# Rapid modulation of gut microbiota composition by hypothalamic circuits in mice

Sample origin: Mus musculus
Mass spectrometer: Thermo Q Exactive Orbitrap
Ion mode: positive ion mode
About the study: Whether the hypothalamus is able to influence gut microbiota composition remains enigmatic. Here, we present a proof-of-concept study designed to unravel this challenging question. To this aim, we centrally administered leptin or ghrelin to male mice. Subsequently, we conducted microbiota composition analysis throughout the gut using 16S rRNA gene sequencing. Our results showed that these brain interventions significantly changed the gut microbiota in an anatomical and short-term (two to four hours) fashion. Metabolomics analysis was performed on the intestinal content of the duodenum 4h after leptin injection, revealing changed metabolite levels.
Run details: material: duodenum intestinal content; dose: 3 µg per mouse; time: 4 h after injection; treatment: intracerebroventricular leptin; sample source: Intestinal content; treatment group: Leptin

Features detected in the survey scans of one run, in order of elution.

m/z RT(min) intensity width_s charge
130.050 9.15 4.1e5 19 -
83.040 9.15 3.2e5 29 -
253.118 9.15 1.3e5 13 -
143.081 9.15 1.3e5 78 -
84.044 9.15 1.2e5 19 -
232.118 9.15 9.9e4 23 -
145.049 9.15 9.5e4 26 -
82.053 9.15 9.4e4 26 -
152.107 9.15 5.1e4 36 -
92.037 9.15 4.8e4 36 -
120.105 9.20 1.4e6 13 -
187.108 9.20 1.0e6 16 -
64.016 9.20 8.2e5 32 -
83.057 9.20 5.2e5 16 -
67.042 9.20 4.5e5 16 -
250.128 9.20 4.3e5 23 -
60.045 9.20 3.9e5 32 -
297.144 9.20 3.2e5 32 -
516.301 9.20 1.2e5 29 -
68.050 9.20 7.6e4 36 -
324.289 9.20 7.3e4 29 -
100.076 9.25 1.8e6 52 -
121.099 9.25 8.8e5 13 -
60.081 9.25 5.4e5 29 -
161.092 9.25 4.5e5 19 -
144.065 9.25 3.1e5 16 -
352.186 9.25 2.6e5 19 -
194.048 9.25 2.6e5 26 -
129.102 9.25 2.2e5 13 -
175.108 9.25 2.0e5 16 -
371.228 9.25 1.9e5 42 -
81.047 9.25 1.4e5 16 -
117.102 9.25 1.2e5 19 -
85.067 9.25 1.1e5 49 -
172.956 9.25 1.1e5 58 -
219.079 9.25 9.4e4 39 -
358.197 9.25 8.3e4 35 -
184.933 9.25 7.8e4 29 -
174.128 9.25 7.6e4 32 -
179.040 9.31 1.4e6 16 -
177.043 9.31 1.1e6 16 -
713.066 9.31 1.0e6 13 -
711.069 9.31 8.4e5 16 -
715.063 9.31 8.1e5 16 -
120.066 9.31 7.4e5 19 -
181.038 9.31 4.7e5 16 -
717.060 9.31 4.6e5 13 -
120.137 9.31 4.4e5 13 -
338.050 9.31 4.4e5 16 -
709.073 9.31 4.0e5 13 -
88.064 9.31 3.1e5 13 -
340.047 9.31 2.9e5 16 -
71.037 9.31 2.8e5 16 -
102.066 9.31 2.7e5 58 -
281.149 9.31 1.9e5 16 -
285.046 9.31 1.7e5 13 -
336.052 9.31 1.6e5 16 -
283.050 9.31 1.3e5 13 -
129.105 9.31 9.9e4 36 -
101.071 9.31 8.2e4 42 -
166.097 9.31 6.2e4 16 -
318.202 9.36 8.5e5 16 -
74.060 9.36 4.0e5 45 -
167.048 9.41 1.0e6 10 -
76.076 9.41 7.3e5 13 -
72.081 9.41 4.7e5 29 -
407.228 9.41 2.3e5 13 -
132.077 9.41 2.2e5 42 -
228.107 9.41 1.8e5 13 -
243.134 9.41 1.6e5 35 -
108.057 9.41 1.3e5 68 -
344.163 9.41 1.2e5 26 -
149.046 9.41 6.2e4 16 -
114.091 9.47 1.6e6 26 1
202.118 9.47 9.6e5 29 1
147.076 9.47 8.2e5 13 -
477.282 9.47 5.4e5 16 -
128.082 9.47 2.8e5 32 -
111.055 9.47 2.7e5 39 -
186.112 9.47 2.4e5 16 -
129.066 9.47 2.1e5 58 -
318.148 9.47 1.7e5 26 -
106.052 9.47 1.1e5 45 -
148.060 9.47 1.1e5 16 -
442.266 9.47 1.0e5 32 -
264.144 9.47 1.0e5 29 -
82.053 9.47 1.0e5 39 -
213.983 9.47 9.6e4 48 -
501.303 9.47 9.3e4 13 -
70.065 9.47 8.6e4 42 -
96.057 9.47 7.3e4 23 -
300.201 9.47 5.1e4 13 -
332.181 9.52 1.1e6 16 -
456.281 9.52 8.9e5 13 -
215.139 9.52 8.4e5 23 1
373.244 9.52 8.0e5 10 -
83.058 9.52 6.1e5 26 -
190.107 9.52 3.2e5 16 -
346.197 9.52 2.9e5 16 -
423.260 9.52 2.2e5 19 -
